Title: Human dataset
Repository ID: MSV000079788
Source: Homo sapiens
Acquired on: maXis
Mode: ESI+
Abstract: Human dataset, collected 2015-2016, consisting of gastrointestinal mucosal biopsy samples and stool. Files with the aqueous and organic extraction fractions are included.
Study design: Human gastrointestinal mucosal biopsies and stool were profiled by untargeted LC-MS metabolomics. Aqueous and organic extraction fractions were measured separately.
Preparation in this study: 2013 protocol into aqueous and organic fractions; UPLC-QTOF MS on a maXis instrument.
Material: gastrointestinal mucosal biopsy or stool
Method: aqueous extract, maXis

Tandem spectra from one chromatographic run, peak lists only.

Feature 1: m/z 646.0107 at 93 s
644.010 100
525.194 10
488.984 10
152.057 9
187.140 9
130.028 9
379.368 9
299.334 9
441.985 8
319.176 8
424.767 8
480.492 8
502.740 8
601.949 8
422.821 7
405.728 7
126.094 7
143.081 7
500.070 7
540.000 7
612.365 7
359.248 7
485.838 7
331.963 6
388.673 6
543.912 6
455.697 6
643.648 6
351.083 6
386.901 6
410.351 6
569.099 6
576.152 6
622.011 6
488.187 6
495.195 6

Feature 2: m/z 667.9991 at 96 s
622.027 100
623.029 24
540.005 10
477.969 6
558.019 6
415.974 6
623.117 5
393.973 5
624.038 5
461.548 4
290.910 4
520.089 4
226.109 4
406.028 4
110.077 4
560.552 4
600.231 4
567.922 4
251.110 3
383.156 3
602.028 3
649.985 3
399.884 3
562.023 3
371.959 3
532.811 3
568.078 3
661.344 3
248.976 3
350.930 3
355.182 3
558.993 3
589.098 3
450.997 3
243.930 3
455.960 3

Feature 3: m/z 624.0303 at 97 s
622.028 100
540.005 12
477.988 5
558.014 4
393.970 3
624.032 3
475.992 2
455.985 2

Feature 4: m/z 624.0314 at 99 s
622.028 100
540.004 13
477.990 4
558.015 4
475.994 3
393.969 3
624.031 2
455.985 2

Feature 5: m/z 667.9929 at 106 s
622.029 100
623.030 13
540.004 10
602.031 5
450.435 5
558.024 5
325.960 5
511.933 4
441.232 4
471.750 4
423.214 4
566.926 4
165.939 4
477.998 4
289.960 4
421.876 4
448.848 4
500.778 4
335.170 4
621.574 4
625.037 4
594.107 4
482.098 4
522.347 4
216.927 4
430.141 4
163.034 4
479.829 4
652.962 4
246.923 4
408.044 4
602.111 4
621.896 4
541.029 3
455.526 3
562.664 3

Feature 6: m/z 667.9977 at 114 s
622.026 100
623.032 17
624.027 10
477.985 10
602.019 7
539.997 6
531.929 5
287.944 5
598.171 5
621.855 5
199.983 5
257.811 5
455.980 5
501.143 5
152.059 4
446.877 4
489.974 4
392.165 4
439.783 4
393.985 4
423.935 4
502.851 4
240.137 4
496.002 4
136.075 4
650.975 4
520.021 4
576.721 4
582.168 4
598.083 4
617.072 4
370.995 4
624.424 4
267.094 4
501.807 4
558.001 4

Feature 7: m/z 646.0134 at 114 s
644.006 100
565.851 12
623.044 11
455.412 9
457.240 9
502.530 9
136.062 9
570.229 9
306.041 8
444.650 8
568.890 8
413.263 8
339.223 8
350.997 7
379.147 7
587.442 7
544.107 7
643.810 7
283.008 6
297.952 6
540.006 6
319.187 6
527.130 6
440.802 6
416.412 6
243.051 5
359.233 5
410.839 5
522.216 5
539.803 5
396.857 5
562.023 5
585.409 5
483.914 5
514.874 5
152.052 5

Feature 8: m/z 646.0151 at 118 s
644.009 100
602.021 17
582.038 11
497.785 11
352.953 10
214.924 10
429.382 9
553.979 9
467.050 9
341.267 9
512.113 9
520.802 9
256.082 9
324.044 9
456.364 9
629.323 9
187.976 8
173.098 8
360.921 8
423.054 8
347.082 8
480.056 8
450.963 8
102.050 7
603.024 7
622.023 7
241.948 7
418.331 7
523.904 7
387.818 7
110.069 7
469.057 7
529.893 7
185.038 7
473.147 7
519.204 7

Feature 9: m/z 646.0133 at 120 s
644.011 100
622.060 10
530.031 10
442.512 9
359.237 9
409.159 9
213.956 8
597.168 8
201.133 8
342.234 8
605.053 7
494.748 7
495.731 7
278.908 7
568.757 7
496.192 7
493.987 7
624.992 7
644.436 7
485.180 7
203.079 6
218.063 6
405.034 6
331.151 6
441.032 6
478.901 6
488.909 6
541.839 6
526.061 6
325.048 6
572.089 6
153.057 6
185.065 6
548.204 6
580.008 6
341.226 6

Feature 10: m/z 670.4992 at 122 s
622.024 100
623.028 41
624.038 22
478.004 13
406.919 12
540.085 11
657.027 11
447.445 10
399.252 10
416.035 9
540.003 9
291.936 9
244.089 9
353.956 9
400.856 9
125.989 9
152.054 9
199.142 9
213.159 9
510.246 9
105.039 9
134.972 9
347.152 9
483.179 9
498.527 9
477.969 8
602.020 8
653.105 8
471.781 8
647.993 8
656.058 8
313.213 8
457.181 8
577.935 8
339.215 8
405.860 8

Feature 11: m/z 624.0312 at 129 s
622.028 100
540.003 13
477.988 5
558.015 4
475.992 3
455.985 3
393.970 2
624.032 2

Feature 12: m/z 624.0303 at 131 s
622.029 100
540.005 12
477.988 5
558.014 4
393.970 3
455.985 3
475.992 3
624.031 2

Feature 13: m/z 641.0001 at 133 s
602.020 100
603.018 26
371.973 17
637.952 15
462.417 13
549.519 13
217.945 12
223.933 12
308.982 12
456.002 12
619.968 12
439.749 12
622.041 12
465.825 11
585.076 11
503.570 11
200.101 11
297.989 10
373.387 10
117.028 10
435.976 10
172.915 10
538.008 10
311.957 10
188.001 10
417.026 10
199.075 9
352.945 9
485.987 9
518.012 9
542.053 9
552.233 9
394.940 9
451.551 9
439.887 9
619.279 9

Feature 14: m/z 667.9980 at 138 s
622.025 100
623.024 17
540.005 13
270.965 5
489.578 5
429.262 5
488.834 4
541.983 4
602.018 4
415.984 4
387.861 4
127.083 4
152.053 4
244.089 4
583.465 4
345.815 4
621.872 4
436.513 3
477.976 3
479.982 3
319.013 3
339.834 3
532.049 3
559.003 3
244.051 3
373.975 3
391.980 3
457.968 3
547.166 3
395.964 3
504.674 3
376.014 3
637.498 3
315.132 3
355.156 3
541.020 3

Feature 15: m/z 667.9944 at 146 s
622.027 100
540.004 17
623.041 12
602.002 8
602.034 6
477.980 6
624.739 6
621.718 5
577.777 5
245.945 5
186.123 5
243.964 5
498.727 5
581.240 5
600.056 5
283.163 5
536.833 5
395.910 5
495.235 5
434.731 5
438.869 5
617.507 5
372.153 5
478.975 5
557.994 5
624.017 5
331.952 5
129.105 4
352.140 4
582.211 4
348.061 4
380.155 4
475.988 4
499.785 4
393.973 4
563.009 4

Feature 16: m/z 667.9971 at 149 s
622.030 100
623.023 23
475.999 10
602.019 10
624.038 10
541.005 9
558.015 7
186.128 7
361.159 7
415.968 7
631.467 7
455.971 7
307.097 7
169.097 6
528.913 6
376.381 6
412.923 6
418.063 6
621.728 6
229.130 6
329.968 6
620.463 6
173.051 6
268.915 6
447.984 6
615.195 6
206.966 6
338.361 6
479.188 6
477.865 6
561.589 6
405.139 6
512.154 6
258.909 5
471.742 5
477.998 5

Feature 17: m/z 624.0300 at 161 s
622.028 100
540.004 11
477.987 5
558.014 3
475.992 3
624.032 2
393.969 2
455.987 2

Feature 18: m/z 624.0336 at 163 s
622.028 100
540.005 12
477.989 4
558.015 4
475.992 4
393.970 3
624.033 3
413.974 2
455.987 2

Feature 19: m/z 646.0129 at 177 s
644.011 100
573.914 19
555.906 15
432.195 14
197.128 13
435.898 13
476.748 13
637.704 13
567.230 12
573.199 12
626.143 12
613.690 12
175.086 11
312.664 11
344.776 11
201.085 11
227.113 11
318.160 11
614.233 11
644.260 11
101.071 11
145.033 11
242.115 11
308.092 11
269.104 11
289.957 11
464.087 11
509.505 11
575.531 11
367.190 11
331.119 10
644.093 10
644.387 10
212.109 10
646.022 10
258.121 10

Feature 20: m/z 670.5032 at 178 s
622.028 100
152.061 30
623.032 21
602.018 16
314.956 13
250.001 12
423.456 12
604.227 12
622.228 12
157.075 12
283.131 12
429.353 11
204.130 11
513.723 11
455.993 11
416.189 11
142.045 11
310.118 10
337.246 10
484.225 10
657.007 10
623.128 10
402.128 10
627.299 10
477.980 10
482.241 10
242.087 10
256.162 10
298.141 10
498.278 10
200.129 9
238.967 9
285.118 9
391.188 9
524.287 9
558.015 9

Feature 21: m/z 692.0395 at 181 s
602.019 100
540.000 83
649.979 32
667.989 30
658.008 25
352.958 24
342.119 23
582.005 22
639.968 22
455.979 22
657.969 21
413.974 20
583.023 20
640.497 20
413.162 19
652.464 19
524.264 18
145.016 17
445.226 17
574.973 17
605.034 17
629.955 17
529.559 17
241.073 16
514.928 16
609.925 16
292.913 16
382.109 16
622.037 16
659.499 16
295.956 16
623.024 16
532.200 16
567.903 15
651.983 15
314.130 15

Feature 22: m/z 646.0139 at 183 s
644.006 100
152.052 15
396.160 14
395.693 13
128.068 13
229.956 13
632.273 13
313.086 13
217.077 12
547.636 12
520.957 12
558.603 12
216.145 12
572.180 11
407.691 11
473.247 11
319.194 10
369.697 10
420.129 10
432.257 10
542.312 10
141.103 10
203.080 10
225.132 10
549.263 10
97.029 10
215.134 10
299.169 10
472.109 10
528.895 10
381.822 10
441.233 10
169.100 10
408.237 10
490.442 10
201.120 9

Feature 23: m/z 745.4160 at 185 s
745.411 100
705.978 17
622.031 17
388.112 16
211.153 15
382.206 13
561.967 13
728.377 13
399.241 12
470.312 12
622.627 12
650.818 12
535.484 12
452.715 12
155.081 11
491.235 11
330.920 11
370.983 11
217.080 11
410.186 11
619.299 11
253.167 11
548.699 11
644.018 11
557.315 10
584.975 10
699.387 10
401.242 10
136.916 10
213.081 10
557.465 10
519.168 10
357.210 10
493.846 10
245.094 10
538.186 10

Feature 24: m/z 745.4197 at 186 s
745.412 100
243.130 20
253.170 20
705.979 20
623.042 19
382.203 17
550.290 17
388.167 17
584.254 16
680.765 16
559.544 15
296.113 15
366.158 15
428.768 15
470.472 15
531.026 15
322.188 15
508.876 15
619.765 15
454.287 15
482.265 15
550.061 15
358.183 14
622.334 14
691.970 14
398.203 14
399.264 14
573.494 14
596.308 14
743.342 14
340.205 14
443.216 14
653.268 14
341.142 14
352.223 14
560.010 14

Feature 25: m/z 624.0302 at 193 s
622.029 100
540.004 11
477.989 5
558.015 4
475.994 3
393.970 3
624.031 2
455.984 2

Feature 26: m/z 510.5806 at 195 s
136.075 100
110.071 55
488.282 46
175.119 37
266.125 28
365.196 28
304.157 27
157.133 24
337.194 22
248.114 22
417.242 22
436.225 22
379.180 21
173.091 21
201.087 20
116.071 19
209.102 19
129.065 18
400.215 17
287.136 17
226.117 14
366.195 13
155.082 12
337.153 12
367.177 12
394.185 12
493.239 12
181.105 12
292.129 12
305.161 12
115.089 11
437.235 11
495.238 11
286.149 11
312.155 10
269.125 10

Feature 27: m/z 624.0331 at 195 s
622.028 100
540.004 11
477.988 4
558.014 4
475.991 3
624.032 2
455.986 2
393.968 2

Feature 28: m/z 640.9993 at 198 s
602.016 100
562.003 23
603.025 18
540.012 17
358.219 17
582.022 14
352.035 13
577.610 13
372.184 13
270.068 12
599.960 12
477.976 12
485.746 12
619.992 12
313.197 11
379.054 11
604.016 11
268.106 11
302.089 11
427.179 11
483.227 11
187.172 11
322.116 11
464.932 11
537.106 11
572.255 11
595.204 11
476.743 11
493.753 10
130.049 10
168.099 10
178.006 10
258.115 10
557.733 10
177.051 10
388.175 10

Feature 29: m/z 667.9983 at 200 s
622.024 100
540.007 20
477.974 13
623.025 12
213.085 11
284.166 9
464.161 9
617.868 9
305.171 9
654.570 8
663.086 8
349.195 8
348.712 8
371.156 8
552.173 8
169.094 8
479.145 8
187.148 7
221.104 7
355.689 7
366.051 7
504.607 7
169.136 7
245.083 7
299.045 7
475.979 7
519.282 7
163.052 7
361.137 7
427.212 7
554.157 7
120.066 7
383.698 7
441.759 7
558.012 7
127.036 7

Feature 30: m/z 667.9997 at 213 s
622.027 100
155.081 18
623.029 13
152.057 11
630.478 10
156.080 9
540.011 9
572.627 9
547.893 9
576.061 8
589.596 8
190.075 8
483.897 8
642.316 8
477.997 8
490.684 8
367.767 7
221.992 7
602.029 7
579.817 7
582.029 7
648.784 7
472.252 7
524.547 7
159.069 7
112.036 6
125.987 6
212.101 6
229.154 6
399.220 6
620.652 6
141.103 6
340.675 6
433.147 6
475.988 6
487.230 6
